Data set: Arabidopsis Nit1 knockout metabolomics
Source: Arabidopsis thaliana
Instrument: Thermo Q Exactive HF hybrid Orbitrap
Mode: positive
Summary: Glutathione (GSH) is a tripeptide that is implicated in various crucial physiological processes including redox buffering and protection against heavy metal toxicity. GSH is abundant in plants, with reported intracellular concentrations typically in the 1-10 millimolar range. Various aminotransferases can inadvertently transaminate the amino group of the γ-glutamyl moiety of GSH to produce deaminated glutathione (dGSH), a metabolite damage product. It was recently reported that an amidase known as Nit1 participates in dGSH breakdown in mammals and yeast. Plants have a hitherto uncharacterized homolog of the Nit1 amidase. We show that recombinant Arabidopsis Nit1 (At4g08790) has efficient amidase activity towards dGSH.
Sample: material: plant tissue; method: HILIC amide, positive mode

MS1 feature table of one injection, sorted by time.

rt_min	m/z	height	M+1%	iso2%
1.22	191.122	6.3e6	7	-
1.22	184.020	6.1e6	-	-
1.22	158.097	3.5e6	-	-
1.22	65.006	1.6e6	-	-
1.22	103.058	8.1e5	-	-
1.22	221.092	3.4e6	-	-
1.22	81.034	2.0e6	-	-
1.22	141.001	1.7e6	-	-
1.22	148.223	1.4e6	-	-
1.22	145.119	1.4e6	-	-
1.22	219.105	1.0e6	-	-
1.23	147.061	5.2e6	-	-
1.23	63.998	3.2e6	-	-
1.23	82.065	2.8e6	-	-
1.23	85.011	2.0e6	-	-
1.23	117.037	1.9e6	-	-
1.23	75.026	1.6e6	-	-
1.23	146.549	1.3e6	-	-
1.23	145.581	1.3e6	-	-
1.23	245.132	1.3e6	-	-
1.23	62.990	1.3e6	-	-
1.23	143.951	1.2e6	-	-
1.24	130.050	1.8e6	-	-
1.24	145.122	1.2e6	-	-
1.24	149.074	5.7e6	-	-
1.24	92.037	1.2e6	-	-
1.24	70.065	8.0e5	-	-
1.25	210.062	3.7e6	-	-
1.25	63.007	7.7e5	-	-
1.27	102.128	4.0e6	-	-
1.27	175.087	3.7e6	-	-
1.27	152.128	3.5e6	-	-
1.27	135.102	3.4e6	-	-
1.27	160.076	2.4e6	-	-
1.27	118.065	2.1e6	-	-
1.27	130.065	2.0e6	-	-
1.27	117.091	1.6e6	-	-
1.27	277.104	1.6e6	-	-
1.27	196.046	1.2e6	-	-
1.27	157.084	1.1e6	-	-
1.27	180.032	9.6e5	-	-
1.27	792.563	4.3e6	49	23
1.27	144.983	2.6e6	-	-
1.28	102.055	1.8e6	-	-
1.29	585.452	3.0e6	40	12
1.29	769.487	9.4e5	44	-
1.29	173.081	8.4e5	-	-
1.30	149.063	4.8e6	6	4
1.30	785.461	1.2e6	49	27
1.30	74.097	7.6e5	-	-
1.30	259.148	1.8e6	17	-
1.30	266.071	1.4e6	-	-
1.30	74.060	9.0e5	-	-
1.30	230.187	7.6e5	-	-
1.31	236.114	2.1e6	12	-
1.31	208.046	1.1e6	-	-
1.31	172.097	8.5e5	-	-
1.31	138.066	8.4e5	-	-
1.31	115.089	8.4e5	-	-
1.33	143.118	3.3e6	-	-
1.33	230.176	3.3e6	-	-
1.33	142.087	2.4e6	-	-
1.33	212.165	2.2e6	-	-
1.33	241.980	1.2e6	-	-
1.33	248.078	1.1e6	-	-
1.33	421.054	9.6e5	-	-
1.33	61.040	8.1e5	-	-
1.34	102.055	2.7e6	-	-
1.34	182.118	1.9e6	-	-
1.34	222.110	1.1e6	-	-
1.35	374.064	7.3e6	-	-
1.35	282.029	3.0e6	-	-
1.35	381.166	1.7e6	-	-
1.35	366.077	1.2e6	-	-
1.35	84.025	9.6e5	-	-
1.35	304.082	8.2e5	-	-
1.36	193.126	5.9e6	-	-
1.36	250.014	2.3e6	-	-
1.36	198.149	1.6e6	-	-
1.36	135.048	1.4e6	-	-
1.36	204.015	1.1e6	-	-
1.36	237.087	4.0e6	14	-
1.36	279.120	3.0e6	-	-
1.36	253.998	2.6e6	-	-
1.36	130.065	1.9e6	-	-
1.36	204.106	1.8e6	-	-
1.36	114.055	1.7e6	-	-
1.36	245.139	1.5e6	-	-
1.36	165.112	1.5e6	-	-
1.36	243.087	1.5e6	-	-
1.36	593.277	1.1e6	-	-
1.36	184.133	1.0e6	-	-
1.36	103.058	9.5e5	-	-
1.37	207.105	5.7e6	-	-
1.37	224.024	5.6e6	-	-
1.37	180.069	5.5e6	-	-
1.37	142.123	4.2e6	-	-
1.37	189.095	3.1e6	-	-
1.37	130.159	2.3e6	-	-
1.37	137.060	1.9e6	-	-
1.37	236.024	1.8e6	-	-
1.37	124.112	1.8e6	-	-
1.37	158.093	1.6e6	-	-
1.37	211.007	1.3e6	-	-
1.37	153.091	1.3e6	-	-
1.37	229.155	1.3e6	-	-
1.37	152.107	1.3e6	-	-
1.37	340.195	1.2e6	-	-
1.37	209.081	1.2e6	-	-
1.37	125.096	1.2e6	-	-
1.37	107.086	9.0e5	-	-
1.37	190.090	8.9e5	-	-
1.37	219.077	8.0e5	-	-
1.37	130.086	7.9e5	-	-
1.38	97.040	4.5e6	-	-
1.38	88.076	4.1e6	-	-
1.38	335.161	2.3e6	-	-
1.38	252.019	2.2e6	-	-
1.38	344.054	2.1e6	-	-
1.38	438.177	1.4e6	-	-
1.38	333.134	1.2e6	-	-
1.38	230.031	1.2e6	-	-
1.38	131.069	9.9e5	-	-
1.38	303.123	8.7e5	-	-
1.38	132.102	7.6e5	-	-
1.38	176.074	7.2e6	8	4
1.38	130.050	6.0e6	5	19
1.38	195.992	5.6e6	3	13
1.38	156.102	4.4e6	-	-
1.38	212.024	4.1e6	6	16
1.38	321.148	2.7e6	-	-
1.38	174.113	2.5e6	-	-
1.38	112.040	2.2e6	-	-
1.38	191.085	2.2e6	-	-
1.38	128.107	1.3e6	-	-
1.38	202.036	1.1e6	-	-
1.38	111.056	1.1e6	-	-
1.38	139.076	8.8e5	-	-
1.39	159.113	2.5e6	-	-
1.39	161.075	1.9e6	-	-
1.39	60.045	1.2e6	-	-
1.39	194.067	4.3e6	6	-
1.39	162.059	3.8e6	-	-
1.39	192.077	2.6e6	10	-
1.39	188.092	2.0e6	-	-
1.39	229.071	1.9e6	-	-
1.39	264.108	1.3e6	-	-
1.39	108.081	7.6e5	-	-
1.40	84.045	5.7e6	4	-
1.40	212.150	4.2e6	9	-
1.41	256.176	6.6e6	12	-
1.41	573.489	3.0e6	36	-
1.41	762.528	2.7e6	42	-
1.41	593.187	2.3e6	30	8
1.41	575.505	1.5e6	36	-
1.41	631.143	1.2e6	31	11
1.41	63.907	1.2e6	-	-
1.41	764.544	1.0e6	42	-
1.41	110.060	9.1e5	-	-
1.41	579.536	8.7e5	47	-
1.41	147.044	8.4e5	-	-
1.41	745.502	7.9e5	38	-
1.41	91.054	7.9e5	-	-
1.42	283.176	1.7e6	16	-
1.42	351.108	1.4e6	22	-
1.42	374.145	1.3e6	17	-
1.44	164.074	3.9e6	6	-
1.44	760.513	3.3e6	46	-
1.44	571.473	3.3e6	41	-
1.44	79.021	1.3e6	-	-
1.44	92.037	1.0e6	-	-
1.44	225.076	8.4e5	15	-
1.44	743.487	8.1e5	54	-
1.45	151.097	4.7e6	17	-
1.45	125.071	1.3e6	8	-
1.46	221.092	5.8e6	12	-
1.46	279.138	4.0e6	11	4
1.46	149.075	2.9e6	6	3
1.46	102.055	1.3e6	-	-
1.46	79.021	6.9e6	2	5
1.46	168.123	5.1e6	6	-
1.46	88.076	3.6e6	-	-
1.46	261.127	9.9e5	12	-
1.47	388.255	4.5e6	17	3
1.47	332.332	7.9e5	20	-
1.48	432.281	2.0e6	22	-
1.48	61.040	1.1e6	-	-
1.50	181.097	1.5e6	10	-
1.50	194.031	1.0e6	-	-
1.51	139.087	8.1e5	-	-
1.52	218.007	1.9e6	6	8
1.52	130.159	1.8e6	-	-
1.52	124.059	1.7e6	12	-
1.52	476.307	1.3e6	22	-
1.52	202.033	1.1e6	-	-
1.52	241.973	1.1e6	-	-
1.52	421.017	9.3e5	20	64
1.53	118.086	1.9e6	6	-
1.53	118.065	1.8e6	-	-
1.54	146.060	2.3e6	10	-
1.54	284.332	8.8e5	22	-
1.56	252.019	5.1e6	7	13
1.56	188.020	1.0e6	10	9
1.57	203.110	7.6e5	10	-
1.58	256.300	8.1e5	18	-
1.60	166.036	4.5e6	5	10
1.60	61.040	1.2e6	-	-
1.60	164.107	9.9e5	11	-
1.61	146.064	6.2e6	-	-
1.61	163.133	2.2e6	-	-
1.61	195.123	1.9e6	8	1
1.63	210.008	2.3e6	6	16
1.64	116.071	1.6e6	7	-
1.64	410.131	2.7e6	18	7
1.64	130.159	1.8e6	-	-
1.65	103.956	3.9e6	4	63
1.65	191.082	3.8e6	12	-
1.65	121.966	2.4e6	-	-
1.65	104.071	1.4e6	-	-
1.66	130.050	1.4e6	-	-
1.67	121.966	4.3e6	-	-
1.67	121.040	2.4e6	-	-
1.67	118.065	2.0e6	-	-
1.67	123.965	1.9e6	-	-
1.67	126.055	1.6e6	7	-
1.67	61.040	1.1e6	-	-
1.67	233.915	9.4e5	-	-
1.67	235.913	9.4e5	-	-
1.67	170.118	4.4e6	-	-
1.67	123.055	2.0e6	-	-
1.67	131.962	8.1e5	-	-
1.69	151.079	1.9e6	9	-
1.71	139.050	5.5e6	7	-
1.71	121.040	3.1e6	7	25
1.71	118.065	1.8e6	-	-
1.72	96.045	8.5e5	-	-
1.73	144.066	1.1e6	6	-
1.74	322.093	2.4e6	14	-
1.75	214.253	8.0e5	15	-
1.77	230.248	1.1e6	13	-
1.78	130.159	1.6e6	-	-
1.80	61.040	1.1e6	-	-
1.81	87.056	7.0e6	3	-
1.82	118.065	1.6e6	-	-
1.83	396.115	1.2e6	-	-
1.84	206.121	2.6e6	10	5
1.85	163.133	2.0e6	-	-
1.85	829.233	1.4e6	-	-
1.85	813.259	1.2e6	46	15
1.85	130.050	1.2e6	-	-
1.85	92.037	1.1e6	-	-
1.88	215.158	1.6e6	12	5
1.89	118.065	1.8e6	-	-
1.89	387.202	1.1e6	18	-
1.89	214.080	8.8e5	-	-
1.91	137.063	6.3e6	7	5
1.92	119.053	9.3e5	9	-
1.92	278.151	7.6e5	17	-
1.94	369.119	3.1e6	21	3
1.94	633.293	8.2e5	37	10
1.95	122.097	5.0e6	8	-
1.95	282.155	1.0e6	12	-
1.96	384.133	1.2e6	14	-
1.96	130.050	1.1e6	12	-
1.96	210.098	1.1e6	-	-
1.96	203.092	7.8e5	-	-
1.97	235.181	7.9e5	16	-
1.99	535.182	6.9e6	27	6
1.99	808.303	5.7e6	43	12
1.99	517.171	1.2e6	29	-
2.01	180.102	2.7e6	10	-
2.01	168.066	1.6e6	-	-
2.01	296.045	1.2e6	18	13
2.02	144.175	6.7e6	8	-
2.02	88.076	3.4e6	-	-
2.03	91.054	3.5e6	-	-
2.03	128.071	8.2e5	-	-
2.06	118.065	6.0e6	11	-
2.06	147.044	5.5e6	9	-
2.06	91.054	4.6e6	8	-
2.06	179.074	4.6e6	9	5
2.06	161.063	4.4e6	9	-
2.06	109.043	4.1e6	-	-
2.06	109.046	2.7e6	-	-
2.06	419.155	2.0e6	16	-
2.06	179.070	1.0e6	16	23
2.06	119.049	8.5e5	-	-
2.06	109.294	8.5e5	-	-
2.07	92.037	1.1e6	-	-
2.07	127.123	1.3e6	-	-
2.09	155.070	5.5e6	10	-
2.09	137.060	3.4e6	-	-
2.09	133.101	2.6e6	12	-
2.09	105.034	1.7e6	5	-
2.09	225.076	1.4e6	-	-
2.09	67.054	8.8e5	-	-
2.09	316.139	7.7e5	-	-
2.09	202.126	7.6e5	-	-
2.10	124.087	7.8e5	-	-
2.12	146.081	1.8e6	-	-
2.12	86.060	1.6e6	-	-
2.12	95.049	1.6e6	-	-
2.12	146.060	1.6e6	-	-
2.12	207.077	1.5e6	-	-
2.12	220.082	1.3e6	-	-
2.12	183.065	8.7e5	-	-
2.13	146.981	6.1e6	-	-
2.13	130.050	1.5e6	-	-
2.15	369.191	4.4e6	24	-
2.15	88.076	3.7e6	7	-
2.16	223.133	4.1e6	12	-
2.16	392.075	1.5e6	-	-
2.16	382.099	8.8e5	18	-
2.16	170.118	6.4e6	10	-
2.16	387.202	6.0e6	21	4
2.16	165.128	5.9e6	11	-
2.16	189.128	4.0e6	13	-
2.16	183.138	3.2e6	11	-
2.16	107.086	3.1e6	8	-
2.16	145.050	3.0e6	8	-
2.16	425.158	2.8e6	22	7
2.16	123.044	2.7e6	10	-
2.16	147.117	2.5e6	13	-
2.16	85.029	2.2e6	-	-
2.16	149.096	1.9e6	9	-
2.16	97.029	1.9e6	-	-
2.16	123.081	1.8e6	-	-
2.16	127.039	1.8e6	-	-
2.16	167.107	1.8e6	13	-
2.16	409.184	1.4e6	22	-
2.16	121.101	1.1e6	-	-
2.16	105.070	9.4e5	-	-
2.16	205.071	8.6e5	-	-
2.16	376.101	8.1e5	-	-
2.16	151.076	7.6e5	-	-
2.17	303.127	5.3e6	-	-
2.17	323.053	3.2e6	14	5
2.17	136.062	3.0e6	-	-
2.17	307.079	2.5e6	-	-
2.17	432.260	1.6e6	25	-
2.17	163.060	1.5e6	-	-
2.17	92.037	1.3e6	-	-
2.18	102.128	5.4e6	-	-
2.19	155.154	4.3e6	9	-
2.21	180.087	7.0e6	-	-
2.21	322.307	5.5e6	-	-
2.21	195.062	3.5e6	-	-
2.21	409.163	2.9e6	22	-
2.21	74.523	2.7e6	-	-
2.21	74.524	1.8e6	-	-
2.21	437.122	1.7e6	20	-
2.21	149.133	1.5e6	-	-
2.21	135.080	1.4e6	-	-
2.21	421.147	1.4e6	-	-
2.21	393.189	1.3e6	26	-
2.21	330.155	1.1e6	-	-
2.21	256.984	9.6e5	-	-
2.21	101.060	9.4e5	-	-
2.21	360.019	9.3e5	-	-
2.21	526.265	9.2e5	-	-
2.21	500.359	8.6e5	-	-
2.21	304.129	8.0e5	-	-
2.21	105.954	7.6e5	-	-
2.22	404.156	3.0e6	18	-
2.22	103.956	1.7e6	-	-
2.22	280.139	1.1e6	-	-
2.22	322.093	8.2e5	-	-
2.22	148.079	8.0e5	-	-
2.22	121.966	1.3e6	-	-
2.23	190.180	8.4e5	-	-
2.24	310.132	1.8e6	17	-
2.24	416.265	1.3e6	29	-
2.24	250.094	1.0e6	-	-
2.24	88.076	3.4e6	-	-
2.25	328.191	8.5e5	27	-
2.26	269.102	9.4e5	-	-
2.27	206.066	8.0e5	-	-
2.27	359.171	7.1e6	19	-
2.27	282.155	5.5e6	12	-
2.27	366.213	3.5e6	19	-
2.27	385.186	1.8e6	20	-
2.27	319.150	1.3e6	15	-
2.27	95.049	1.3e6	-	-
2.27	197.118	1.3e6	12	-
2.27	376.197	1.2e6	15	-
2.27	268.139	1.2e6	-	-
2.27	187.133	1.1e6	-	-
2.27	350.218	1.0e6	23	-
2.27	182.081	9.5e5	-	-
2.27	272.132	7.8e5	-	-
2.28	118.065	2.2e6	-	-
2.28	274.129	2.1e6	11	-
2.32	91.054	2.9e6	-	-
2.32	158.118	8.6e5	-	-
2.33	370.122	5.0e6	-	-
2.33	173.071	4.6e6	-	-
2.33	387.129	1.2e6	-	-
2.33	234.043	9.7e5	-	-
2.33	186.076	9.5e5	-	-
2.33	175.148	8.3e5	-	-
